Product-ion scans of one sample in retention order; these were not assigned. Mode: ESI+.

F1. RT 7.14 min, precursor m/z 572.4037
81.0307 38
102.1015 26
117.0904 100
175.1333 76
191.1773 25
215.1429 36
280.9592 20
291.2103 30
470.2906 20
570.3807 23

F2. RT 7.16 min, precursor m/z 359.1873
173.0074 11
175.0414 8
179.0049 13
189.1684 8
207.1001 9
209.0070 8
230.0914 10
268.2965 10
316.2357 9
359.1882 100

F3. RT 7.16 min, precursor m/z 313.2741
95.0820 7
127.1426 7
144.0611 9
149.0992 8
163.1505 10
167.1720 6
195.9041 7
239.2087 7
297.0927 8
313.2705 100

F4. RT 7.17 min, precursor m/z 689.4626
207.0666 5
248.1195 6
353.2633 56
354.2578 17
359.1869 100
360.1848 15
361.1775 5
361.2010 5
401.2503 5
623.3602 6

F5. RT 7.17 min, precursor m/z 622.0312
287.1941 6
293.0658 5
309.9481 5
313.2008 5
353.2600 6
539.9973 6
619.4178 8
619.8946 11
620.4047 6
622.0281 100

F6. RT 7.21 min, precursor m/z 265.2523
107.0833 22
109.1000 24
120.0890 21
121.0955 16
123.1208 22
141.1234 16
153.0774 33
247.2353 50
249.2572 26
265.2499 100

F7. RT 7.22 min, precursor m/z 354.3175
85.0380 20
97.0992 21
99.0618 55
129.0680 20
224.0983 20
268.0304 17
313.2932 58
331.3026 100
332.3050 46
354.3157 84

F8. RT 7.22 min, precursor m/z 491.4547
112.0743 22
285.2555 25
331.2103 23
352.1264 22
417.2311 37
419.3669 37
431.3222 24
489.3167 30
489.4071 34
491.4588 100

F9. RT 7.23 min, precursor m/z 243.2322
89.0574 4
89.0778 4
101.0610 4
103.0748 6
117.0911 4
131.1098 5
139.0962 4
139.1160 5
163.1520 4
243.2296 100

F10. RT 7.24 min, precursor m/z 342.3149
128.1080 32
165.1672 22
184.1696 25
201.0446 24
265.2509 44
265.2747 31
282.2493 38
282.2834 100
283.2745 72
303.2294 25

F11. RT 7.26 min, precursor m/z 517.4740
123.1155 10
362.3176 2
376.3230 2
378.3269 4
398.3828 2
442.3744 3
444.3833 15
445.3849 5
515.4551 11
517.4710 100

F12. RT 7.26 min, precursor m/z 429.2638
95.0826 7
121.0003 11
255.1727 7
312.1875 7
329.1812 7
352.7430 6
353.2713 8
386.2387 11
427.2493 17
429.2631 100

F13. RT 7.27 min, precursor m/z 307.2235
97.0994 8
120.9929 9
164.8726 9
222.1023 14
223.1539 11
249.1441 7
254.8680 9
288.2351 7
305.2460 12
307.2224 100

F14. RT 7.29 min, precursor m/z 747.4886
274.1687 7
276.1582 8
329.1709 41
330.1793 7
383.2212 22
385.2372 100
386.2393 25
395.2506 6
417.2372 6
467.2831 6

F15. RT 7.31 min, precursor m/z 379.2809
152.1493 13
177.0473 15
177.0886 17
226.1007 13
282.2757 13
300.2883 15
306.2414 13
318.2526 14
355.2486 15
379.2862 100

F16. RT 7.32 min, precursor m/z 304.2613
89.0578 11
95.0943 15
107.0880 10
109.0976 9
117.0918 10
131.0818 10
165.1557 12
184.8856 9
287.2683 9
304.2569 100

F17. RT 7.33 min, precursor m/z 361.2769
77.0050 20
105.0014 45
113.0575 16
170.0757 16
175.0773 38
241.2263 43
273.1534 18
359.2617 33
359.2991 26
361.2769 100

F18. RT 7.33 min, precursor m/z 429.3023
115.0770 23
123.1153 100
124.1202 23
184.0833 18
201.1838 19
345.9478 22
359.2660 20
381.2877 17
413.2758 19
427.3231 33

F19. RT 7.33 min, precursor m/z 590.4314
101.0951 11
117.0907 100
175.1306 23
204.1449 9
231.1595 9
233.1729 30
235.1781 9
322.1830 12
383.2614 8
419.2982 9

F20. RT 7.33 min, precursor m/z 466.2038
87.0526 12
95.0862 16
176.0326 9
298.0739 13
308.1276 9
359.3196 14
426.2171 11
453.3347 18
461.5099 10
466.2054 100

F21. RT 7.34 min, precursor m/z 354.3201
99.0609 22
101.0403 27
125.1279 17
295.2870 22
313.2874 26
314.2881 17
319.3059 17
331.3030 100
332.3022 23
354.3225 88

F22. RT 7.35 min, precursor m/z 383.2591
109.0640 18
139.1238 17
147.1199 26
149.0932 19
156.0198 15
192.1026 15
263.2375 16
311.3101 18
381.2874 27
383.2549 100

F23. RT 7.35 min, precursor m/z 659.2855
117.0525 10
129.9437 10
175.1318 10
189.0781 10
295.1330 10
361.3039 11
454.7010 11
621.4399 11
657.4186 11
659.2861 100

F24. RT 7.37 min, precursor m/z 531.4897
123.1144 12
151.0426 8
194.0897 7
254.1512 8
256.0389 7
299.9911 7
374.3329 12
392.3434 15
529.4673 8
531.4850 100

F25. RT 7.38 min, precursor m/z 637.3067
131.0724 56
190.1227 20
247.1437 21
337.0211 29
355.2796 24
393.0904 25
525.1759 47
581.2460 97
624.0486 23
637.3075 100

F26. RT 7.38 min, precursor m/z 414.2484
109.0597 33
136.0720 33
204.0508 33
243.1417 30
338.1922 31
347.7975 41
374.8418 33
378.3395 31
395.3006 34
414.2457 100

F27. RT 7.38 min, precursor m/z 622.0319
101.0630 11
227.9254 12
246.0539 11
291.0756 10
291.2279 12
321.2375 10
323.2160 18
337.2379 10
413.9758 11
622.0287 100

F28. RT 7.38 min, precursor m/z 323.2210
99.8647 20
119.0842 10
157.0568 31
165.1624 35
171.1427 40
215.8683 29
265.2485 27
285.3260 42
292.1706 35
321.2351 100

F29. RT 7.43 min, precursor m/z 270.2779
125.1373 19
127.1367 19
135.1116 35
165.1584 19
185.1472 22
229.2160 29
233.2345 27
251.2474 28
268.2617 17
270.2747 100

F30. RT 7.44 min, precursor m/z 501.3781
163.0672 99
164.0715 37
207.0949 27
239.1322 27
283.1492 54
393.2962 70
394.2969 33
430.3638 28
469.3532 100
470.3458 28

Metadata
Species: Homo sapiens
Mass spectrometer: maXis
Preparation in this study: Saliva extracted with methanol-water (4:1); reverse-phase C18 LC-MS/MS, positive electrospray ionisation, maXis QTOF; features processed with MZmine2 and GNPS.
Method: C18 reverse phase, ESI positive, maXis
Extract: methanol-water (4:1)
Clinical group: healthy, caries free
Dentition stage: Mixed
Material: saliva
Study: Children Saliva
Keywords: Saliva Childhood Caries Health
